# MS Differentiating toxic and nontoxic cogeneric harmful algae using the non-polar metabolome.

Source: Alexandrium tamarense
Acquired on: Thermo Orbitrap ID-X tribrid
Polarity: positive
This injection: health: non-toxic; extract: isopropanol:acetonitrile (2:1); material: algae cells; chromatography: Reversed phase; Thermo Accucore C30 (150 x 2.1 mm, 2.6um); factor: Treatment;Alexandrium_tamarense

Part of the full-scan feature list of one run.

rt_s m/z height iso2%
163 656.510 1.3e6 -
163 698.557 9.9e5 -
163 783.575 4.3e5 -
163 709.487 4.2e5 -
163 611.452 3.8e5 -
163 638.442 3.4e5 -
163 944.602 3.0e5 -
164 393.298 2.7e6 -
164 625.425 2.4e6 10
164 565.404 1.1e6 -
164 478.389 1.1e6 -
164 458.420 8.0e5 -
164 492.405 7.7e5 -
164 434.384 7.1e5 -
164 259.190 6.6e5 -
164 279.159 6.2e5 -
164 472.436 4.0e5 -
164 1021.511 3.4e5 -
164 688.494 3.1e5 -
164 665.418 6.9e5 -
164 1000.649 6.2e5 -
164 831.493 5.7e5 -
164 940.651 4.0e5 -
164 697.444 3.5e5 -
164 647.428 3.0e5 -
165 722.431 2.7e6 -
165 746.596 2.0e6 -
165 666.369 1.8e6 -
165 741.640 1.7e6 -
165 777.456 1.7e6 -
165 739.606 1.5e6 -
165 759.651 1.4e6 -
165 396.347 1.4e6 -
165 764.606 1.3e6 -
165 402.339 1.1e6 -
165 359.316 8.9e5 -
165 710.499 6.5e5 -
165 647.449 6.1e5 -
165 376.342 5.8e5 -
165 610.489 5.6e5 -
165 341.305 5.6e5 -
165 724.536 4.9e5 -
165 770.668 4.1e5 -
165 804.493 3.8e5 -
165 788.678 3.7e5 -
165 811.576 3.4e5 -
165 985.680 2.9e5 -
165 1150.794 1.5e6 -
165 1715.034 9.3e5 68
165 660.462 6.8e5 -
165 764.568 6.6e5 -
165 782.485 3.4e5 -
166 760.500 1.4e6 -
166 904.524 1.1e6 -
166 732.541 8.2e5 -
166 694.466 6.4e5 -
166 680.531 4.1e5 -
166 810.515 7.5e5 -
166 1538.966 5.2e5 -
166 768.542 4.2e5 -
166 790.785 3.6e5 -
166 750.462 3.5e5 -
167 767.473 2.6e6 -
167 1741.050 1.7e6 88
167 692.488 7.9e5 -
167 862.583 5.1e5 -
167 1576.962 4.7e5 -
167 239.179 4.0e5 -
167 955.670 3.0e5 -
167 854.578 2.9e6 13
167 811.511 2.5e6 -
167 868.594 2.1e6 -
167 173.449 1.0e6 -
167 587.410 6.4e5 -
167 642.494 5.4e5 -
167 825.526 4.7e5 -
167 778.290 4.0e5 -
167 840.562 3.8e5 -
168 809.500 8.8e5 -
168 749.462 7.4e5 -
168 257.190 5.8e5 -
168 622.447 4.7e5 -
168 754.477 4.5e5 -
168 848.623 3.8e5 -
168 1851.313 3.2e5 -
168 711.503 3.2e5 -
169 810.496 2.3e6 -
169 886.583 1.1e6 -
169 805.429 9.7e5 -
169 694.504 8.4e5 -
169 979.539 6.0e5 -
169 1559.933 4.8e5 -
169 693.492 4.8e5 -
169 728.568 4.5e5 -
169 802.583 2.8e5 -
169 950.584 2.2e6 23
169 1007.701 1.2e6 -
169 850.583 1.1e6 -
169 1006.698 1.0e6 -
169 640.457 4.3e5 -
169 852.620 4.2e5 -
170 436.342 1.8e6 -
170 934.641 1.4e6 23
170 360.326 1.0e6 -
170 658.489 5.9e5 -
170 458.420 5.4e5 -
170 636.505 3.4e5 -
170 1558.934 1.6e6 -
170 700.536 1.3e6 -
170 946.640 6.7e5 -
170 802.547 4.6e5 -
170 695.508 4.1e5 -
171 874.641 1.3e6 -
171 940.651 1.1e6 -
171 1744.068 6.5e5 -
171 909.679 4.4e5 -
171 734.557 4.4e5 -
171 998.693 4.0e5 -
171 904.724 9.4e5 -
171 771.561 4.8e5 -
171 1542.997 3.8e5 -
171 550.468 3.7e5 -
171 822.569 2.8e5 -
172 784.573 7.0e5 -
172 828.563 3.8e5 -
172 887.697 3.3e5 -
172 623.536 3.0e5 -
172 750.552 2.6e6 -
172 1584.032 5.1e5 -
172 815.534 4.5e5 -
172 780.281 3.5e5 -
172 736.515 3.2e5 -
172 1047.681 3.2e5 -
173 688.536 2.2e6 21
173 1935.164 2.2e6 78
173 751.477 1.1e6 -
173 1004.631 9.5e5 -
173 635.467 6.2e5 -
173 983.575 5.5e5 -
173 624.462 5.3e5 -
173 1002.596 4.8e5 -
173 1060.694 4.6e5 -
173 902.614 4.0e5 -
173 842.579 3.6e5 -
173 769.489 2.8e6 -
173 856.594 2.4e6 15
173 870.609 1.9e6 -
173 1750.036 1.4e6 49
173 173.448 1.2e6 -
173 340.357 1.1e6 -
173 984.656 9.1e5 -
173 589.425 8.7e5 -
173 792.824 4.0e5 -
173 930.540 3.8e5 -
173 866.672 3.8e5 -
174 744.541 2.7e6 -
174 988.599 2.2e6 21
174 807.445 1.0e6 -
174 905.574 6.9e5 -
174 827.541 6.6e5 -
174 800.531 6.5e5 -
174 766.583 4.8e5 -
175 812.512 1.2e6 -
175 908.625 8.4e5 -
175 712.515 6.6e5 -
175 810.516 5.4e5 -
175 920.625 5.0e5 -
175 826.620 3.2e5 -
175 975.667 1.2e6 -
175 696.520 1.1e6 -
175 896.625 8.7e5 -
175 642.473 6.8e5 -
175 788.567 6.3e5 -
175 1000.599 6.2e5 -
175 726.552 6.2e5 -
175 864.598 5.7e5 -
175 848.625 3.5e5 -
176 772.573 2.1e6 11
176 831.492 1.8e6 15
176 436.342 9.9e5 -
176 830.578 5.9e5 -
176 859.458 3.5e5 -
176 958.698 9.3e5 20
176 780.493 8.7e5 32
176 416.373 8.6e5 -
176 806.509 5.5e5 -
176 724.551 3.8e5 -
176 958.558 3.0e5 -
177 875.636 1.6e6 13
177 842.554 5.5e5 -
177 865.602 2.9e5 -
177 759.661 1.5e6 9
177 832.572 1.2e6 -
177 442.473 9.3e5 -
177 796.615 9.1e5 -
177 825.584 7.3e5 -
177 413.266 4.2e5 -
177 393.298 3.6e5 -
178 391.366 1.9e6 -
178 414.442 1.1e6 -
178 413.421 9.9e5 -
178 759.743 8.9e5 -
178 710.578 8.3e5 -
178 506.442 6.1e5 -
178 929.625 3.4e5 -
178 781.643 3.0e5 -
178 427.437 2.8e5 -
178 871.620 2.1e6 15
178 405.213 2.0e6 -
178 793.487 1.8e6 18
178 846.609 7.3e5 -
178 601.444 4.9e5 -
178 855.594 4.3e5 -
178 492.405 4.0e5 -
178 370.381 3.4e5 -
179 624.520 5.9e5 -
179 790.562 4.8e5 -
179 767.486 4.5e5 -
179 596.489 4.4e5 -
180 720.541 2.8e6 11
180 1006.698 1.8e6 20
180 852.598 8.4e5 16
180 561.451 7.1e5 -
180 885.474 3.7e5 -
180 971.672 3.0e5 -
180 1163.881 1.6e6 28
180 882.610 1.2e6 26
180 800.531 4.7e5 -
180 1583.028 3.1e5 -
181 732.541 2.4e6 13
181 633.452 2.4e6 11
181 574.468 1.8e6 -
181 706.719 1.6e6 -
181 838.527 1.3e6 -
181 839.542 1.3e6 -
181 1751.053 9.5e5 53
181 1651.021 6.9e5 65
181 359.258 6.8e5 -
181 727.591 6.4e5 -
181 850.560 6.0e5 -
181 331.227 5.9e5 -
181 795.505 5.5e5 -
181 833.460 5.4e5 -
181 897.628 4.9e5 -
181 978.703 4.1e5 -
181 1228.705 3.5e5 -
181 815.586 3.4e5 -
181 866.559 3.1e5 -
181 939.675 3.0e5 -
181 696.520 2.9e5 -
181 982.698 2.9e5 -
181 1002.615 2.6e6 19
181 771.589 1.8e6 17
181 762.531 1.6e6 -
181 829.584 9.4e5 -
181 870.588 5.8e5 -
181 621.472 4.9e5 -
181 662.499 4.6e5 -
181 861.479 4.0e5 -
182 824.531 2.7e6 15
182 752.588 1.3e6 -
182 746.536 1.2e6 19
182 796.573 9.2e5 -
182 774.567 4.1e5 -
182 959.553 3.2e5 -
182 670.526 3.2e5 -
182 736.573 2.4e6 13
182 508.556 1.0e6 -
182 854.542 8.5e5 -
182 828.599 7.7e5 -
182 772.573 5.2e5 -
182 829.486 4.0e5 -
183 656.510 2.8e6 13
183 726.588 2.1e6 13
183 666.552 1.7e6 -
183 756.493 1.5e6 -
183 830.509 1.5e6 -
183 471.508 8.0e5 -
183 842.593 6.0e5 -
183 744.520 5.8e5 -
183 324.326 4.8e5 -
183 751.491 4.8e5 -
183 894.173 4.6e5 -
183 885.608 3.7e5 -
183 740.604 1.3e6 -
183 978.615 1.2e6 -
183 879.161 4.9e5 -
183 961.511 4.6e5 -
183 909.679 3.9e5 -
183 464.373 3.7e5 -
183 749.476 3.4e5 -
184 367.336 3.0e5 -
185 661.465 1.1e6 -
185 839.599 1.1e6 -
185 413.266 4.7e5 -
185 1071.607 4.1e5 -
185 350.342 2.8e5 -
185 1066.652 2.8e6 18
185 868.570 1.1e6 -
185 793.486 1.1e6 -
185 660.505 8.8e5 -
185 419.316 6.1e5 -
185 737.472 5.4e5 -
185 441.298 4.8e5 -
185 312.326 4.5e5 -
186 675.676 2.3e6 -
186 462.415 4.8e5 -
186 651.460 3.1e5 -
187 635.467 1.8e6 -
187 708.562 1.2e6 -
187 835.476 6.0e5 -
187 797.520 4.2e5 -
187 858.588 3.4e5 -
187 1439.022 1.7e6 62
187 840.543 1.5e6 -
187 884.625 9.5e5 -
187 333.242 8.9e5 -
187 742.562 5.1e5 -
187 792.898 4.9e5 -
187 642.473 4.3e5 -
187 780.353 4.2e5 -
188 670.468 2.4e6 13
188 173.448 1.0e6 -
188 898.640 6.9e5 -
188 925.533 6.2e5 -
188 938.672 4.6e5 -
188 802.547 2.9e5 -
188 698.499 7.2e5 -
188 841.579 7.2e5 -
188 831.501 7.0e5 -
188 887.489 6.6e5 -
188 784.572 6.0e5 -
188 754.562 4.5e5 -
188 359.258 3.8e5 -
188 1851.315 3.3e5 -
189 826.546 2.9e6 14
189 610.447 1.3e6 -
189 958.571 8.3e5 -
189 740.546 7.9e5 -
189 760.573 5.8e5 -
189 939.675 5.5e5 -
189 432.803 5.2e5 -
189 646.504 4.8e5 -
189 858.540 3.5e5 -
189 924.656 2.1e6 -
189 1029.634 3.1e5 -
189 1447.958 3.0e5 -
189 416.373 3.0e5 -
190 1580.024 5.1e5 -
191 838.546 2.8e6 16
191 686.557 2.5e6 14
191 605.420 2.2e6 -
191 1231.815 1.5e6 28
191 587.410 1.4e6 -
191 331.227 1.2e6 -
191 787.464 1.2e6 -
191 830.614 1.1e6 -
191 1386.921 7.2e5 -
191 843.502 6.2e5 -
191 876.656 6.1e5 -
191 850.619 4.8e5 -
191 730.583 4.4e5 -
191 798.588 3.6e5 -
191 638.478 3.2e5 -
191 941.527 3.1e5 -
191 616.515 3.0e5 -
191 812.604 2.4e6 15
191 870.588 2.0e6 -
191 649.458 1.3e6 -
191 664.536 1.3e6 -
191 930.646 1.2e6 -
191 383.400 7.1e5 -
191 478.389 6.7e5 -
191 643.376 6.2e5 -
191 598.447 5.5e5 -
191 810.540 5.3e5 -
191 579.398 3.9e5 -
191 479.393 3.8e5 -
191 809.446 3.5e5 -
191 778.584 3.5e5 -
191 898.544 3.4e5 -
191 818.605 3.3e5 -
191 706.540 3.1e5 -
191 799.553 2.9e5 -
192 818.578 2.4e6 14
192 743.471 5.3e5 -
192 1556.025 3.6e5 -
192 670.504 3.6e5 -
192 844.630 3.5e5 -
192 666.454 3.3e5 -
192 814.583 1.8e6 -
192 1563.059 5.3e5 -
192 848.604 4.7e5 -
193 738.515 2.1e6 -
193 770.557 8.2e5 -
193 860.605 8.0e5 -
193 611.467 7.9e5 -
193 1667.098 4.1e5 -
194 1016.636 1.7e6 -
194 1645.116 9.1e5 -
